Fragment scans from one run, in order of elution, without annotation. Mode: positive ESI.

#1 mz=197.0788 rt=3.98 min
strong (>30%): 197.077
medium (5-30%): 79.057 93.942 109.100 131.056 137.052 137.080 137.130 145.012 178.115

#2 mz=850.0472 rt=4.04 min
strong (>30%): 808.004
medium (5-30%): 196.147 248.920 261.169 397.149 675.991 739.635 809.003 810.762 850.051

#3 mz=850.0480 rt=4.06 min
strong (>30%): 808.004
medium (5-30%): 155.986 217.243 246.920 255.215 339.939 606.140 675.981 717.117 808.993

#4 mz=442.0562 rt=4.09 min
strong (>30%): 182.065
medium (5-30%): 136.073 149.073 151.101 183.069 282.125 297.149 362.103
weak (<5%): 266.126 267.134

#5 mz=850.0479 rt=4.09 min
strong (>30%): 807.995
medium (5-30%): 330.224 359.950 468.001 664.685 675.974 788.217 807.934 809.007 830.689

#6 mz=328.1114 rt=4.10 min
strong (>30%): 328.114
medium (5-30%): 147.115 149.068 204.861 241.154 245.067 272.157 280.105 298.067 326.088

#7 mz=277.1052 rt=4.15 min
strong (>30%): 232.173 277.106
medium (5-30%): 95.088 98.977 105.069 137.049 138.063 190.012 207.011 211.943

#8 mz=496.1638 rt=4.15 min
strong (>30%): 320.133 496.163
medium (5-30%): 143.048 175.020 194.035 202.065 235.042 362.134 493.303 494.296

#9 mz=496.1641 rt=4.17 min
strong (>30%): 193.035 320.129 496.169
medium (5-30%): 112.076 142.937 203.066 321.139 369.068 493.309 494.300

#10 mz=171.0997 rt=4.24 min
strong (>30%): 171.101
medium (5-30%): 83.976 107.085 107.128 131.955 145.062 154.082 157.067 159.069 165.007

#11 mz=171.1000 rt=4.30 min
strong (>30%): 171.099
medium (5-30%): 90.902 102.929 121.062 128.983 131.931 143.044 147.982 150.013 167.017

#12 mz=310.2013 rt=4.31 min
strong (>30%): 85.029 251.129 310.199
medium (5-30%): 79.055 93.069 122.984 167.112 224.967 253.142 267.165

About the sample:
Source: Homo sapiens
Instrument: maXis 4G
Preparation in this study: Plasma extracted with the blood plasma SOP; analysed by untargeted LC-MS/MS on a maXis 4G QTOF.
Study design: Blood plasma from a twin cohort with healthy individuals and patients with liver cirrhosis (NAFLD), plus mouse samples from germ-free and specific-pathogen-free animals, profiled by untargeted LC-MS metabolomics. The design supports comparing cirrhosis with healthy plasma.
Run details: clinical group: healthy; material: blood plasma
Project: Nobel twin study blood plasma
Keywords: blood, serum, twins, NAFLD, Cirrhosis
